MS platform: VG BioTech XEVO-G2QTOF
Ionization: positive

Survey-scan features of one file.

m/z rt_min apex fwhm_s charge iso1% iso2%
182.960 14.33 1.6e2 4 - - -
263.865 14.33 1.1e2 5 - - -
161.966 14.34 1.1e2 3 - - -
97.969 14.35 3.4e2 3 - - -
171.991 14.36 1.7e2 4 - - -
258.884 14.36 1.6e2 3 - - -
164.946 14.36 1.2e2 3 - - -
187.962 14.38 1.8e2 8 - - -
145.929 14.39 3.8e2 5 - - -
223.064 14.39 1.1e2 4 - - -
107.954 14.39 1.1e2 5 - - -
275.894 14.40 1.1e2 2 - - -
143.961 14.41 3.4e2 4 - - -
148.977 14.41 1.4e2 1 - - -
117.933 14.42 4.1e2 2 - - -
156.965 14.42 3.0e2 2 - - -
258.886 14.47 1.3e2 6 - - -
156.969 14.48 1.1e2 3 - - -
96.961 14.48 2.1e2 6 - - -
145.955 14.48 1.5e2 4 - - -
89.939 14.49 1.3e2 6 - - -
186.981 14.49 1.2e2 5 - - -
159.967 14.49 4.4e2 6 - - -
142.956 14.50 1.9e2 3 - - -
159.958 14.50 1.7e2 5 - - -
146.933 14.50 1.5e2 3 - - -
117.936 14.51 3.6e2 6 - - -
147.931 14.51 1.8e2 2 - - -
146.941 14.51 1.3e2 5 - - -
223.068 14.51 1.6e2 2 - - -
158.002 14.51 1.3e2 1 - - -
128.970 14.51 1.2e2 2 - - -
187.960 14.52 1.4e2 3 - - -
125.990 14.54 1.2e2 2 - - -
117.932 14.55 2.1e2 1 - - -
184.958 14.55 1.2e2 3 - - -
169.975 14.55 1.1e2 8 - - -
161.970 14.56 1.4e2 6 - - -
139.962 14.57 3.0e2 5 - - -
182.962 14.57 1.5e2 6 - - -
112.958 14.57 1.2e2 4 - - -
142.964 14.57 2.8e2 4 - - -
146.936 14.57 2.8e2 4 - - -
159.965 14.58 4.2e2 4 - - -
97.974 14.58 1.3e2 1 - - -
117.935 14.58 4.2e2 4 - - -
258.885 14.61 1.3e2 4 - - -
145.952 14.61 1.1e2 4 - - -
154.960 14.62 1.2e2 4 - - -
145.934 14.62 1.2e2 5 - - -
156.964 14.63 1.9e2 12 - - -
171.992 14.63 1.5e2 6 - - -
186.980 14.64 1.1e2 4 - - -
143.957 14.65 3.3e2 11 - - -
96.961 14.65 2.7e2 5 - - -
142.965 14.65 2.0e2 3 - - -
142.961 14.65 4.0e2 10 - - -
89.940 14.65 1.9e2 2 - - -
131.968 14.65 1.1e2 7 - - -
159.967 14.66 4.5e2 14 - - -
184.982 14.66 1.7e2 3 - - -
139.963 14.67 3.6e2 3 - - -
145.954 14.67 1.9e2 2 - - -
131.972 14.67 1.1e2 9 - - -
182.987 14.67 3.0e2 5 - - -
96.963 14.69 1.5e2 9 - - -
113.965 14.70 4.3e2 3 - - -
262.857 14.71 1.5e2 3 - - -
146.939 14.71 2.3e2 3 - - -
117.932 14.72 2.2e2 1 - - -
107.948 14.72 2.1e2 3 - - -
182.963 14.72 1.7e2 6 - - -
112.956 14.72 1.2e2 4 - - -
164.947 14.73 1.7e2 5 - - -
258.888 14.73 1.3e2 6 - - -
97.969 14.76 3.1e2 5 - - -
139.966 14.76 2.8e2 4 - - -
163.946 14.76 2.4e2 4 - - -
147.932 14.76 1.5e2 7 - - -
107.951 14.77 2.7e2 10 - - -
136.952 14.77 1.5e2 6 - - -
145.953 14.77 1.4e2 4 - - -
182.983 14.79 3.5e2 6 - - -
117.932 14.79 2.4e2 3 - - -
161.966 14.79 1.3e2 2 - - -
140.995 14.79 1.3e2 7 - - -
145.927 14.80 3.7e2 2 - - -
154.964 14.80 1.5e2 5 - - -
139.967 14.81 1.9e2 1 - - -
102.035 14.82 1.1e2 3 - - -
182.986 14.82 3.2e2 2 - - -
117.935 14.83 3.0e2 12 - - -
146.937 14.83 2.1e2 3 - - -
171.992 14.84 1.5e2 4 - - -
89.937 14.84 1.4e2 2 - - -
154.966 14.84 1.4e2 2 - - -
161.970 14.84 1.2e2 3 - - -
184.984 14.85 2.7e2 6 - - -
258.880 14.85 1.1e2 9 - - -
153.127 14.86 1.1e2 5 - - -
187.960 14.87 1.3e2 4 - - -
161.938 14.87 1.2e2 2 - - -
171.989 14.87 1.1e2 3 - - -
159.958 14.87 2.2e2 3 - - -
142.961 14.89 2.1e2 8 - - -
112.955 14.91 1.3e2 3 - - -
145.929 14.93 3.1e2 9 1 17 -
159.968 14.95 3.8e2 8 - - -
129.953 14.95 1.4e2 1 - - -
107.953 14.95 1.3e2 1 - - -
146.941 14.96 1.3e2 4 - - -
89.940 14.96 1.6e2 2 - - -
